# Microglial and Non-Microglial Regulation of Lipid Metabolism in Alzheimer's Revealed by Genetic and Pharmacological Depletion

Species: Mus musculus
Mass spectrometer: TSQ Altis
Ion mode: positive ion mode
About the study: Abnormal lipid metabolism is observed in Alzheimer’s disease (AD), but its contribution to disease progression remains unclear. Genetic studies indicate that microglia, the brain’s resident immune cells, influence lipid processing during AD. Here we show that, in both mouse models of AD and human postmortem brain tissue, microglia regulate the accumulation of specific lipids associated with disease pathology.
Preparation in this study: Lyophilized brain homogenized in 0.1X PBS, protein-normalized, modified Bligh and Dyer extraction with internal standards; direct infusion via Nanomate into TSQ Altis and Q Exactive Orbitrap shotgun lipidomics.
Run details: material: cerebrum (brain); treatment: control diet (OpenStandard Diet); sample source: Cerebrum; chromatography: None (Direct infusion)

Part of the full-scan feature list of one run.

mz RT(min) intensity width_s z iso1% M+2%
750.3 12.26 6.2e5 11 - - -
899.3 12.26 4.5e5 8 - - -
707.2 12.26 4.1e5 16 - - -
530.7 12.26 3.4e5 9 - - -
720.8 12.26 2.9e5 18 - - -
710.3 12.28 8.5e5 8 - - -
852.2 12.28 4.5e5 5 1 63 -
704.2 12.28 4.2e5 18 - - -
929.3 12.28 2.8e5 5 - - -
730.3 12.29 4.7e5 14 - - -
827.4 12.29 4.0e5 143 - - -
908.9 12.31 3.4e5 8 - - -
888.9 12.31 3.0e5 14 1 69 -
937.2 12.31 3.0e5 16 - - -
712.3 12.33 3.2e5 16 - - -
930.6 12.34 3.6e5 27 - - -
731.8 12.34 3.5e5 6 - - -
946.5 12.34 2.9e5 36 - - -
872.6 12.36 3.5e5 54 - - -
913.4 12.36 3.0e5 17 - - -
717.1 12.38 3.4e5 11 - - -
943.4 12.38 3.3e5 23 - - -
717.9 12.38 3.1e5 10 - - -
928.7 12.41 2.9e5 191 - - -
947.5 12.41 2.8e5 20 - - -
876.3 12.43 3.5e5 178 - - -
981.9 12.43 3.3e5 6 1 65 -
908.6 12.44 3.2e5 15 - - -
920.6 12.46 3.2e5 11 - - -
826.9 12.46 3.1e5 13 - - -
572.3 12.46 2.9e5 17 - - -
624.6 12.46 2.9e5 22 - - -
858.8 12.48 3.7e5 18 - - -
714.0 12.48 3.0e5 24 - - -
674.7 12.49 1.1e6 13 - - -
865.9 12.51 5.7e5 9 - - -
934.6 12.51 3.4e5 24 - - -
720.6 12.51 3.1e5 36 - - -
870.0 12.51 3.0e5 17 - - -
930.8 12.51 2.9e5 8 - - -
886.0 12.53 3.7e5 8 - - -
890.6 12.53 3.1e5 32 - - -
665.5 12.53 2.9e5 26 - - -
962.7 12.54 3.0e5 12 - - -
891.6 12.54 2.9e5 11 - - -
880.7 12.56 3.2e5 27 - - -
993.4 12.56 2.9e5 30 - - -
931.5 12.58 3.0e5 18 - - -
896.7 12.59 4.0e5 31 - - -
903.0 12.59 3.3e5 24 - - -
910.9 12.59 3.0e5 13 - - -
906.4 12.59 2.9e5 23 - - -
894.9 12.59 2.9e5 12 - - -
867.9 12.61 3.6e5 29 - - -
990.9 12.61 3.4e5 19 1 92 -
874.1 12.61 3.1e5 11 - - -
947.9 12.61 2.9e5 18 - - -
601.3 12.63 4.8e5 39 - - -
719.7 12.64 3.0e5 29 - - -
691.5 12.66 3.3e5 9 - - -
891.9 12.69 2.8e5 9 - - -
718.0 12.69 2.8e5 14 - - -
870.1 12.71 3.6e5 7 - - -
731.3 12.74 6.2e5 11 - - -
595.0 12.74 3.4e5 8 - - -
600.5 12.74 3.0e5 6 - - -
677.5 12.76 2.9e5 33 - - -
598.7 12.81 3.3e5 11 - - -
930.8 12.81 3.0e5 13 - - -
719.3 12.81 2.9e5 23 - - -
750.7 12.83 7.9e5 11 - - -
863.9 12.84 4.5e5 15 - - -
852.4 12.84 4.4e5 4 - - -
707.7 12.84 2.9e5 6 - - -
733.4 12.86 4.5e5 15 - - -
903.7 12.89 3.0e5 29 - - -
730.3 12.91 5.8e5 9 - - -
946.6 12.91 3.1e5 11 - - -
907.0 12.91 2.9e5 30 - - -
690.9 12.93 2.9e5 10 - - -
